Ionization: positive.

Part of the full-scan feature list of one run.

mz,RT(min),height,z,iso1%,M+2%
832.630,16.36,1.1e2,1,49,-
585.445,16.37,1.1e3,1,42,11
931.532,16.37,5.5e2,1,56,17
947.509,16.37,1.7e2,1,67,-
335.257,16.37,1.1e2,-,-,-
567.438,16.37,1.1e2,-,-,-
926.578,16.38,8.0e2,1,54,20
554.509,16.39,1.4e2,1,41,-
716.563,16.40,2.8e2,1,46,14
788.606,16.40,1.4e2,1,44,16
900.524,16.40,1.3e2,1,57,-
860.489,16.40,1.1e2,-,-,-
744.580,16.44,1.2e2,1,47,-
700.548,16.46,1.1e2,1,52,-
700.555,16.48,1.2e2,-,-,-
656.528,16.51,1.2e2,-,-,-
106.906,16.52,1.1e2,-,-,-
345.241,16.57,3.9e2,-,-,-
377.215,16.65,1.4e2,-,-,-
391.275,16.67,1.6e3,1,34,-
279.155,16.67,1.5e2,-,-,-
149.021,16.68,2.8e2,1,13,-
371.309,16.69,7.4e2,1,27,4
101.067,16.73,6.0e2,-,-,-
738.508,16.89,1.4e2,-,-,-
607.286,16.90,2.0e2,-,-,-
698.444,16.93,1.2e2,1,63,-
738.478,16.94,2.6e2,-,-,-
764.524,16.95,2.4e3,1,44,14
769.482,16.95,5.7e2,1,44,16
785.456,16.95,3.3e2,1,46,28
501.351,16.95,1.5e2,-,-,-
585.440,16.96,5.4e3,1,47,13
792.555,16.96,4.4e2,-,-,-
853.397,16.96,3.8e2,1,48,104
831.559,16.96,1.1e2,1,62,-
778.537,16.96,1.1e2,-,-,-
335.252,16.97,5.8e2,1,24,-
790.540,16.97,3.6e2,1,49,-
729.489,16.97,1.2e2,1,55,-
307.221,16.98,5.2e2,1,25,12
567.436,16.98,5.1e2,1,47,12
793.559,16.99,2.1e2,1,36,-
788.519,16.99,1.2e2,-,-,-
461.318,17.00,1.1e2,1,34,-
338.327,17.01,2.5e3,-,-,-
339.337,17.01,9.8e2,-,-,-
340.346,17.01,1.6e2,-,-,-
541.383,17.02,1.7e2,-,-,-
658.415,17.02,1.1e2,-,-,-
738.473,17.03,2.5e2,1,50,-
698.443,17.03,1.9e2,1,35,-
519.293,17.11,1.6e2,1,30,-
517.292,17.13,1.4e2,1,38,-
959.565,17.15,1.8e2,1,64,30
613.477,17.16,8.9e2,1,44,12
954.609,17.16,7.2e2,1,55,21
975.540,17.16,1.2e2,-,-,-
928.558,17.18,1.3e2,1,59,-
147.930,17.31,3.7e2,-,-,-
149.929,17.31,3.5e2,-,-,-
106.906,17.39,1.1e2,-,-,-
766.540,17.44,7.1e2,1,54,-
587.462,17.44,6.4e2,1,41,8
771.501,17.44,1.6e2,-,-,-
881.428,17.49,2.7e2,1,47,101
529.385,17.49,1.7e2,1,34,-
613.474,17.50,2.8e3,1,46,11
792.556,17.50,1.5e3,1,54,17
335.252,17.50,5.4e2,1,23,-
797.514,17.50,3.2e2,1,43,18
595.465,17.50,2.0e2,-,-,-
820.587,17.50,1.6e2,1,49,-
818.568,17.50,1.4e2,1,48,-
797.508,17.50,3.1e2,1,44,19
813.487,17.50,2.4e2,1,51,24
569.417,17.50,1.8e2,-,-,-
489.353,17.50,1.4e2,1,35,-
766.506,17.51,2.3e2,1,51,-
726.470,17.52,1.5e2,1,43,16
102.126,17.59,4.4e2,1,11,-
144.981,17.60,1.6e2,-,-,-
103.956,17.60,1.2e2,-,-,-
954.618,17.67,1.4e2,-,-,-
429.367,17.72,3.3e2,1,41,9
755.541,17.80,6.8e2,1,58,27
893.481,17.80,4.0e2,-,-,-
939.588,17.80,2.5e2,-,-,-
935.537,17.80,2.5e2,-,-,-
909.481,17.80,2.1e2,-,-,-
959.553,17.81,4.1e3,1,58,-
975.531,17.81,1.6e3,-,-,-
111.015,17.81,1.0e3,-,-,-
732.554,17.81,9.2e2,1,51,-
780.544,17.81,5.4e2,1,56,-
758.560,17.81,5.2e2,-,-,-
114.957,17.81,4.5e2,-,-,-
570.502,17.81,3.8e2,1,51,-
613.475,17.81,3.7e2,1,42,20
302.891,17.81,3.1e2,1,15,-
954.595,17.81,2.8e2,-,-,-
185.987,17.81,2.3e2,-,-,-
835.480,17.81,2.2e2,-,-,-
863.513,17.81,1.9e2,-,-,-
112.518,17.81,1.4e2,-,-,-
100.505,17.82,1.2e3,-,-,-
291.883,17.82,9.0e2,-,-,-
497.241,17.82,8.8e2,2,58,-
250.858,17.82,8.0e2,-,-,-
139.986,17.82,7.5e2,-,-,-
293.880,17.82,7.2e2,-,-,-
498.242,17.82,5.7e2,2,65,-
112.015,17.82,5.3e2,-,-,-
659.354,17.82,4.1e2,1,48,-
394.730,17.82,3.3e2,2,52,-
101.507,17.82,2.9e2,-,-,-
372.789,17.82,2.8e2,-,-,-
295.879,17.82,2.7e2,-,-,-
370.794,17.82,2.6e2,-,-,-
254.853,17.82,2.4e2,-,-,-
754.543,17.82,2.2e2,-,-,-
111.522,17.82,2.0e2,-,-,-
265.886,17.82,1.8e2,-,-,-
549.202,17.82,1.8e2,-,-,-
395.730,17.82,1.8e2,-,-,-
548.205,17.82,1.7e2,-,-,-
374.787,17.82,1.6e2,-,-,-
550.699,17.82,1.3e2,-,-,-
550.205,17.82,1.1e2,-,-,-
113.017,17.82,1.1e2,-,-,-
522.712,17.82,1.1e2,-,-,-
184.980,17.83,1.1e3,-,-,-
145.953,17.83,7.6e2,-,-,-
186.978,17.83,6.3e2,1,15,-
101.965,17.83,5.5e2,-,-,-
138.976,17.83,5.0e2,-,-,-
274.898,17.83,2.1e2,-,-,-
116.960,17.83,2.0e2,-,-,-
267.892,17.83,1.7e2,-,-,-
273.892,17.83,1.5e2,-,-,-
335.149,17.83,1.4e2,-,-,-
117.960,17.83,4.7e2,-,-,-
101.010,17.83,2.3e2,-,-,-
103.960,17.83,1.9e2,-,-,-
248.860,17.83,1.4e2,-,-,-
313.896,17.83,1.3e2,-,-,-
153.960,17.83,1.1e2,-,-,-
182.960,17.84,4.8e2,-,-,-
137.964,17.84,2.6e2,-,-,-
125.965,17.84,2.4e2,-,-,-
100.012,17.84,2.2e2,-,-,-
133.976,17.84,1.8e2,-,-,-
223.986,17.84,1.7e2,-,-,-
135.972,17.84,1.1e2,-,-,-
178.989,17.85,1.9e2,-,-,-
140.951,17.86,5.1e2,-,-,-
154.966,17.86,4.6e2,-,-,-
108.962,17.87,1.5e2,-,-,-
133.929,17.88,3.5e2,-,-,-
174.954,17.88,2.8e2,-,-,-
135.927,17.88,2.0e2,-,-,-
176.953,17.88,1.2e2,-,-,-
126.968,17.88,1.1e2,-,-,-
131.930,17.88,3.8e2,-,-,-
172.955,17.88,2.5e2,-,-,-
110.017,17.94,1.1e2,-,-,-
113.957,17.96,9.3e2,-,-,-
258.876,17.98,2.2e2,-,-,-
142.961,17.99,1.9e2,-,-,-
246.857,17.99,5.4e2,-,-,-
111.969,17.99,1.7e2,-,-,-
112.958,18.00,1.2e2,-,-,-
287.883,18.01,3.5e2,1,15,-
182.979,18.01,2.9e2,-,-,-
139.963,18.01,1.6e2,-,-,-
304.879,18.01,1.2e2,-,-,-
300.873,18.02,1.1e2,-,-,-
130.966,18.06,1.7e2,-,-,-
257.852,18.08,1.4e2,-,-,-
300.870,18.08,1.3e2,-,-,-
256.854,18.09,1.5e2,-,-,-
159.967,18.10,1.2e2,-,-,-
257.849,18.10,1.5e2,-,-,-
259.853,18.13,1.9e2,-,-,-
256.850,18.17,1.1e2,-,-,-
159.967,18.26,1.1e2,-,-,-
186.958,18.30,2.3e2,-,-,-
384.834,18.30,1.3e2,-,-,-
383.835,18.34,1.2e2,-,-,-
380.835,18.35,1.2e2,-,-,-
139.986,18.40,1.1e2,-,-,-
382.835,18.41,1.3e2,-,-,-
380.837,18.46,1.2e2,-,-,-
182.961,18.95,1.2e2,-,-,-
182.963,19.03,1.2e2,-,-,-
182.962,19.19,1.3e2,-,-,-
182.968,19.20,1.3e2,-,-,-
